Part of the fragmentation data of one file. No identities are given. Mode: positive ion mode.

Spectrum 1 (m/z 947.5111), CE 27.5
<pre>
[485.250, 999]
[441.261, 106]
[399.177, 49]
[355.187, 84]
[354.180, 85]
</pre>

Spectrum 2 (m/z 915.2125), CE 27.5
<pre>
[573.096, 999]
[555.082, 126]
[441.092, 81]
[321.049, 79]
[291.002, 94]
[279.038, 208]
[261.028, 333]
[243.017, 97]
[237.028, 121]
[219.017, 212]
[205.002, 89]
[201.007, 218]
[189.007, 158]
[177.007, 130]
[170.996, 102]
[163.039, 88]
[161.012, 184]
[158.996, 98]
[143.001, 92]
[134.996, 72]
[116.986, 154]
[98.976, 164]
</pre>

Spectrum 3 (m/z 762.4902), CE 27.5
<pre>
[712.454, 78]
[184.073, 999]
[125.000, 206]
[86.097, 310]
[71.074, 32]
[60.082, 63]
</pre>

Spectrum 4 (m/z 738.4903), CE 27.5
<pre>
[688.454, 101]
[184.073, 999]
[125.000, 203]
[86.097, 295]
[60.082, 64]
</pre>

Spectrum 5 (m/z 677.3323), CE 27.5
<pre>
[677.332, 999]
[617.311, 101]
[607.290, 27]
[606.285, 26]
[605.237, 32]
[577.244, 18]
[547.270, 108]
[546.261, 19]
[531.230, 22]
[461.234, 31]
[460.224, 66]
[459.217, 84]
[447.220, 16]
[446.203, 18]
[445.200, 122]
[444.189, 26]
[433.241, 26]
[431.228, 21]
[431.186, 33]
[430.172, 17]
[419.223, 16]
[417.210, 46]
</pre>

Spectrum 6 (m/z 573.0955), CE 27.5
<pre>
[573.093, 487]
[453.070, 363]
[429.070, 360]
[381.070, 294]
[321.049, 576]
[291.037, 371]
[279.039, 520]
[273.028, 357]
[261.028, 999]
[237.027, 288]
[219.017, 738]
[201.007, 729]
[189.007, 533]
[177.007, 384]
[170.996, 424]
[161.012, 600]
[158.996, 428]
[143.001, 515]
[128.986, 343]
[116.986, 550]
[98.976, 864]
[56.966, 413]
</pre>

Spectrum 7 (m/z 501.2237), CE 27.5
<pre>
[501.224, 999]
[224.771, 6]
[146.869, 5]
[135.117, 6]
[129.070, 6]
[123.886, 5]
[119.086, 6]
[109.102, 5]
[107.087, 5]
[105.071, 6]
[95.086, 7]
[93.070, 10]
[91.055, 6]
[81.070, 11]
[79.055, 7]
[69.070, 16]
[67.055, 8]
[55.055, 7]
</pre>

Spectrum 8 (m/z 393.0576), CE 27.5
<pre>
[393.059, 999]
[153.819, 63]
[118.397, 58]
[70.321, 151]
[70.316, 123]
[66.366, 67]
[54.319, 59]
</pre>

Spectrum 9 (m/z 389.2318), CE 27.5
<pre>
[389.237, 745]
[371.221, 952]
[305.174, 630]
[249.112, 378]
[231.101, 163]
[217.085, 258]
[203.107, 366]
[189.091, 179]
[175.111, 182]
[165.055, 999]
[163.112, 173]
[161.096, 208]
[135.117, 669]
[133.101, 199]
[123.117, 235]
[121.101, 573]
[119.086, 175]
[107.086, 414]
[105.070, 233]
[93.070, 310]
[91.055, 183]
[57.071, 292]
</pre>

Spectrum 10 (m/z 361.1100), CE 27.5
<pre>
[361.110, 360]
[199.058, 999]
</pre>

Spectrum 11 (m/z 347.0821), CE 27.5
<pre>
[287.062, 53]
[245.050, 138]
[221.051, 83]
[203.040, 639]
[201.061, 354]
[199.081, 63]
[185.029, 156]
[177.061, 333]
[175.081, 73]
[163.039, 77]
[161.030, 53]
[159.050, 999]
[157.071, 76]
[141.039, 70]
[137.029, 137]
[136.062, 40]
[135.051, 115]
[119.019, 501]
[117.040, 146]
[101.009, 86]
[85.029, 46]
[56.966, 48]
</pre>

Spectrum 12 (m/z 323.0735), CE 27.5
<pre>
[323.074, 999]
[299.940, 31]
[268.966, 29]
[263.060, 46]
[203.040, 85]
[173.030, 117]
[161.029, 260]
[155.019, 64]
[143.019, 152]
[119.019, 35]
[114.116, 29]
[68.080, 29]
</pre>

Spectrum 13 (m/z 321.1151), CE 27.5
<pre>
[321.115, 999]
[141.066, 6]
[98.976, 7]
</pre>

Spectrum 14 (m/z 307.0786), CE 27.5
<pre>
[307.076, 999]
[265.077, 27]
[119.019, 20]
[85.028, 19]
[62.885, 16]
</pre>

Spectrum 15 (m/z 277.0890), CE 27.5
<pre>
[277.089, 999]
[121.016, 5]
[115.036, 5]
</pre>

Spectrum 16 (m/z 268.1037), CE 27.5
<pre>
[268.104, 94]
[136.062, 999]
</pre>

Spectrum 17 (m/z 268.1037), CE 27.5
<pre>
[268.104, 70]
[136.062, 999]
</pre>

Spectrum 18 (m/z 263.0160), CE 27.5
<pre>
[263.016, 714]
[203.040, 194]
[191.169, 116]
[191.041, 122]
[185.028, 126]
[185.004, 109]
[173.029, 265]
[161.029, 999]
[148.908, 109]
[143.019, 380]
[131.019, 177]
[119.019, 232]
[97.899, 107]
[67.037, 106]
[56.965, 143]
</pre>

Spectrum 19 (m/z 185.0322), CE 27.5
<pre>
[185.030, 599]
[183.386, 503]
[120.020, 999]
[119.019, 980]
[85.390, 410]
[70.573, 902]
[70.569, 852]
[69.394, 536]
</pre>

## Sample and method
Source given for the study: Hypericum longistylum
Mass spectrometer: Q Exactive
Study: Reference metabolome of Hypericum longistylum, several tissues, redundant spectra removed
